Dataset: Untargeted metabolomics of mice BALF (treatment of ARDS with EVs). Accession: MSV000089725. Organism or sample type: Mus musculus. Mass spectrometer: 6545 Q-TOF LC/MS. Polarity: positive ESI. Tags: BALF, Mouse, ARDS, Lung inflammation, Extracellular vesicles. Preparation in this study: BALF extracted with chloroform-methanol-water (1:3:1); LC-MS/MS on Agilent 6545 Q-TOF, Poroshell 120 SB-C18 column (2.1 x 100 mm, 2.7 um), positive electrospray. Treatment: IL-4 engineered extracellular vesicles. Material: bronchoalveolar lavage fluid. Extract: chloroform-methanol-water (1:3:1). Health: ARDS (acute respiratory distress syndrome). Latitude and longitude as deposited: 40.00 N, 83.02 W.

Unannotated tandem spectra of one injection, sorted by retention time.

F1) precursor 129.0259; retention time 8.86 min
# mass/charge | I(rel)
53.946 | 0.05
56.942 | 0.10
68.982 | 0.52
83.008 | 0.13
84.958 | 0.21
85.016 | 0.08
97.004 | 1.00
98.972 | 0.05
109.024 | 0.19
115.016 | 0.09

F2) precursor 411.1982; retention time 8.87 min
# mass/charge | I(rel)
70.063 | 0.04
84.043 | 0.03
234.119 | 0.05
267.119 | 0.14
305.169 | 0.07
317.893 | 0.03
323.185 | 0.23
332.362 | 0.03
349.214 | 0.03
411.200 | 1.00

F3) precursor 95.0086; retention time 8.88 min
# mass/charge | I(rel)
75.003 | 0.06
76.997 | 0.09
85.992 | 0.08
92.996 | 0.06
95.009 | 1.00

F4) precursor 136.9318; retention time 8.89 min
# mass/charge | I(rel)
58.958 | 0.06
78.945 | 0.05
89.001 | 0.03
90.947 | 0.04
109.101 | 0.04
118.919 | 0.11
119.009 | 0.12
120.975 | 0.04
121.064 | 0.07
136.932 | 1.00

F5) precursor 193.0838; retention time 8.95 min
# mass/charge | I(rel)
84.960 | 1.00
88.952 | 0.19
99.026 | 0.15
100.954 | 0.19
130.944 | 0.33
135.043 | 0.20
142.948 | 0.12
161.019 | 0.37
178.996 | 0.19
182.015 | 0.12

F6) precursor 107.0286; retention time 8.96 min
# mass/charge | I(rel)
68.980 | 0.05
74.931 | 0.19
75.001 | 0.08
77.017 | 0.22
77.049 | 0.01
81.890 | 0.01
84.958 | 0.04
90.031 | 0.06
93.012 | 0.02
107.028 | 1.00

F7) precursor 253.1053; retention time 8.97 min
# mass/charge | I(rel)
58.063 | 0.65
84.960 | 1.00
149.094 | 0.37
175.896 | 0.62
192.928 | 0.37
193.081 | 0.57
206.904 | 0.37
206.930 | 0.36
206.969 | 0.54
220.967 | 0.36

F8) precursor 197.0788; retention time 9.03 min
# mass/charge | I(rel)
84.960 | 0.93
96.996 | 0.82
132.902 | 0.96
133.027 | 0.92
134.966 | 0.83
149.934 | 0.86
150.957 | 0.93
158.969 | 1.00
164.969 | 0.95
169.937 | 0.77

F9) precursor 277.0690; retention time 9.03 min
# mass/charge | I(rel)
84.961 | 0.39
98.975 | 0.50
124.989 | 0.67
127.836 | 0.24
167.063 | 1.00
185.040 | 0.23
196.948 | 0.20
223.017 | 0.37
228.951 | 0.22
259.854 | 0.30

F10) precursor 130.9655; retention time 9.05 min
# mass/charge | I(rel)
84.960 | 1.00
86.973 | 0.07
98.936 | 0.02
98.983 | 0.09
101.028 | 0.03
130.965 | 0.58

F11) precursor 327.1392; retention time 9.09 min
# mass/charge | I(rel)
145.017 | 0.20
172.929 | 0.25
189.044 | 0.27
233.068 | 0.42
258.949 | 0.52
259.083 | 0.27
277.096 | 1.00
278.102 | 0.35
304.111 | 0.28
321.126 | 0.45

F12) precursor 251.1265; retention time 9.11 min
# mass/charge | I(rel)
84.960 | 0.37
134.946 | 0.22
142.985 | 0.17
155.000 | 0.14
163.108 | 0.54
189.001 | 0.34
207.104 | 0.15
218.938 | 0.19
218.975 | 0.39
251.124 | 1.00
